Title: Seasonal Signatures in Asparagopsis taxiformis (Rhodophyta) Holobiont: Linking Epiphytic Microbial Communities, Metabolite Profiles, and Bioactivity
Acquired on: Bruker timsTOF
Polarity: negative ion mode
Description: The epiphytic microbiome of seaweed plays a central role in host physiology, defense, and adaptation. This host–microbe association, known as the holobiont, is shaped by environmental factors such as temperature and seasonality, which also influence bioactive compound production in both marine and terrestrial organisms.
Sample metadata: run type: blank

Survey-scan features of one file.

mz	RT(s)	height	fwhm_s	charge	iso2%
496.2822	535	2.2e3	44	-	-
411.2586	537	2.2e3	109	-	-
255.2333	539	1.6e6	9	1	2
585.5283	539	3.7e4	9	1	12
295.2260	539	8.0e3	7	-	-
337.2366	539	6.7e3	9	-	-
323.2206	539	6.0e3	9	-	-
465.2244	539	5.7e3	72	-	-
313.1920	539	4.5e3	7	-	-
561.4382	539	3.7e3	7	-	-
663.5049	539	3.6e3	7	-	-
729.6253	539	3.5e3	7	1	-
305.2494	539	2.3e3	12	-	-
367.1627	539	2.1e3	62	-	-
525.2113	539	2.0e3	49	-	-
523.2170	539	1.9e3	48	-	-
332.2917	540	1.9e3	75	-	-
425.1855	540	1.9e3	31	-	-
467.2307	542	6.7e3	72	1	-
116.9726	544	2.7e3	116	-	-
387.2470	544	1.8e3	69	-	-
313.0791	546	7.3e3	9	1	-
521.2195	546	3.0e3	44	-	-
165.0410	546	2.7e3	9	-	-
239.0600	546	2.1e3	7	-	-
347.2992	548	1.7e3	46	-	-
281.2489	551	2.7e5	11	1	-
611.5441	551	7.2e3	9	1	-
655.4220	551	2.8e3	9	-	-
470.2610	551	1.6e3	41	-	-
397.2758	556	1.8e3	45	-	-
114.9343	556	1.7e3	75	-	-
269.2490	560	1.3e5	17	1	2
599.5439	560	5.4e3	10	1	-
468.2890	562	1.3e4	52	1	-
475.2529	562	1.8e3	53	-	-
407.2656	563	1.6e5	59	1	11
447.2378	563	5.4e3	55	-	-
443.2423	565	9.4e4	49	1	48
467.2868	567	4.2e4	50	-	-
456.2739	567	3.8e3	10	-	-
626.2718	567	2.7e3	7	-	-
307.2650	568	3.9e3	10	-	-
453.2710	570	3.4e4	37	1	12
367.2626	570	2.3e3	98	-	-
720.2951	570	2.3e3	15	-	-
328.2860	570	2.0e3	9	-	-
658.2780	572	4.7e3	26	1	-
672.2936	572	3.7e3	33	-	-
313.0793	572	2.4e3	8	-	-
448.2397	572	1.7e3	46	-	-
311.2961	579	5.1e3	12	-	-
421.2816	579	1.8e3	145	-	-
457.2585	580	1.7e3	69	-	-
563.2487	582	2.7e3	66	-	-
242.1765	582	1.9e3	10	-	-
295.2647	583	2.5e5	12	1	3
625.5599	583	6.9e3	12	1	-
471.2731	583	2.1e3	107	-	-
818.3085	583	1.9e3	30	-	-
759.5266	585	3.0e3	13	1	-
369.3014	585	2.4e3	12	-	-
735.4810	586	1.8e3	7	-	-
682.3341	588	1.7e3	12	-	-
832.3239	591	2.5e3	59	-	-
720.3205	593	2.9e3	38	-	-
405.0371	594	2.1e3	9	-	-
391.0218	594	2.0e3	17	-	-
476.2760	594	1.8e3	30	-	-
686.3089	596	5.1e4	22	1	-
702.3299	596	2.3e3	15	-	-
678.2781	596	1.8e3	15	-	-
283.2646	598	8.5e5	7	1	2
613.5603	598	2.9e4	7	1	-
720.2955	603	6.4e3	10	1	-
309.2802	604	3.9e3	12	-	-
785.5422	604	1.6e3	9	-	-
668.3186	608	7.8e3	14	1	-
682.3335	608	4.5e3	20	-	-
626.2722	608	3.8e3	15	-	-
313.0791	610	3.9e3	7	-	-
112.9858	612	3.5e4	62	-	-
375.2939	614	9.2e4	88	-	-
441.2632	614	8.2e3	86	1	-
481.3028	614	2.9e3	105	-	-
326.2708	615	8.9e3	13	1	-
656.4261	615	3.2e3	11	-	-
456.2747	615	3.2e3	7	-	-
353.3430	615	3.1e3	13	-	-
915.6002	615	2.6e3	35	1	-
462.3588	615	2.0e3	15	-	-
736.2887	615	2.0e3	21	-	-
162.9827	617	2.4e4	9	-	-
451.2935	617	1.5e4	102	1	-
405.2864	617	9.8e3	85	1	-
534.3033	617	5.7e3	8	-	-
465.3079	617	4.1e3	73	1	-
435.2970	617	2.5e3	110	-	-
555.2673	617	2.5e3	106	-	-
341.0041	617	2.1e3	9	-	-
536.3836	617	1.8e3	32	-	-
376.2967	619	2.5e4	87	-	-
787.5576	619	4.2e3	20	1	-
656.3091	619	2.8e3	20	-	-
351.2033	621	3.1e3	119	-	-
773.5411	621	2.7e3	20	1	-
763.5127	621	2.6e3	22	-	-
377.2954	625	6.4e3	85	-	-
746.3461	625	1.9e3	26	-	-
366.2681	625	1.7e3	58	-	-
165.0412	626	1.5e4	8	-	-
313.0793	626	8.1e3	8	-	-
239.0603	626	7.8e3	9	-	-
835.5581	626	7.3e3	24	1	26
821.5427	626	5.5e3	33	1	-
387.0975	626	5.0e3	8	-	-
811.5142	626	3.6e3	13	1	-
654.3029	628	5.4e4	9	1	-
484.3061	628	3.7e4	9	1	-
297.2803	628	3.4e3	26	-	-
359.0148	628	3.4e3	11	-	-
591.3373	630	3.9e3	65	1	-
801.5726	630	2.5e3	86	-	-
657.4578	630	2.0e3	65	-	-
719.5505	632	3.1e3	50	-	-
731.4370	632	2.4e3	75	1	58
708.6511	632	2.1e3	52	-	-
719.5066	632	1.6e3	11	-	-
312.2913	634	2.2e5	20	1	3
423.0277	634	4.4e4	20	1	-
598.2754	634	1.1e4	18	1	-
365.2652	634	6.2e3	96	-	-
578.2689	634	4.3e3	20	-	-
755.5278	634	2.3e3	64	1	-
199.1707	634	2.2e3	88	-	-
719.6095	634	2.0e3	24	-	-
320.9986	634	1.9e3	11	-	-
466.0333	634	1.8e3	8	-	-
718.3150	636	8.1e5	20	1	6
704.2995	636	4.1e5	20	1	5
389.3095	636	2.5e5	94	1	6
329.2887	636	2.0e5	46	1	5
509.3622	636	1.9e5	83	1	45
694.2708	636	9.0e4	17	1	35
677.5498	636	5.6e4	70	1	56
587.3398	636	5.4e4	79	1	49
653.4594	636	2.1e4	67	1	56
409.0120	636	1.0e4	22	-	-
569.3291	636	7.2e3	61	1	50
821.6464	636	6.3e3	67	1	61
705.5817	636	6.3e3	60	1	36
655.4238	636	6.0e3	13	1	-
515.2818	636	5.9e3	81	-	-
638.2882	636	3.8e3	18	-	-
815.5888	636	3.7e3	94	1	-
601.3551	636	2.0e3	88	-	-
121.0297	636	1.9e3	53	-	-
585.5289	636	1.8e3	15	-	-
523.3399	636	1.7e3	75	-	-
703.5453	636	1.6e3	41	-	-
658.2911	638	6.5e3	18	1	-
419.1518	638	4.4e3	131	1	60
525.3109	638	4.1e3	80	-	-
537.3946	638	4.0e3	78	1	46
647.3064	638	3.8e3	63	-	-
585.3605	638	3.1e3	78	1	-
718.6110	638	2.5e3	56	-	-
692.2670	638	2.2e3	13	-	-
651.5208	638	2.1e3	58	-	-
171.1030	638	2.0e3	70	-	-
469.2299	638	2.0e3	71	-	-
997.4313	638	2.0e3	13	-	-
665.3172	638	1.9e3	77	-	-
347.2992	638	1.8e3	35	-	-
713.4268	638	1.7e3	17	-	-
682.6354	638	1.6e3	45	-	-
718.5799	638	1.6e3	11	-	-
662.3278	640	9.3e3	11	1	-
668.3184	640	7.9e3	13	1	-
682.3334	640	4.9e3	11	-	-
710.2649	640	3.6e3	17	1	-
1175.7765	640	3.3e3	43	-	-
468.2348	640	2.4e3	61	-	-
615.3622	640	2.2e3	88	-	-
174.0776	640	2.1e3	67	-	-
502.4191	640	1.7e3	56	-	-
648.3112	641	8.6e3	11	1	-
328.2862	641	5.3e3	16	-	-
614.3583	641	3.1e3	99	-	-
129.0558	641	1.8e3	49	-	-
418.3436	643	4.1e3	67	-	-
1119.7131	643	3.1e3	7	-	-
383.1752	643	2.4e3	88	-	-
540.3289	643	2.2e3	57	-	-
644.5755	643	1.9e3	51	-	-
791.5438	643	1.7e3	88	-	-
434.3090	645	3.4e4	9	1	-
409.3110	645	6.6e3	6	-	-
734.3098	645	5.6e3	20	1	-
1176.7805	645	3.0e3	39	1	-
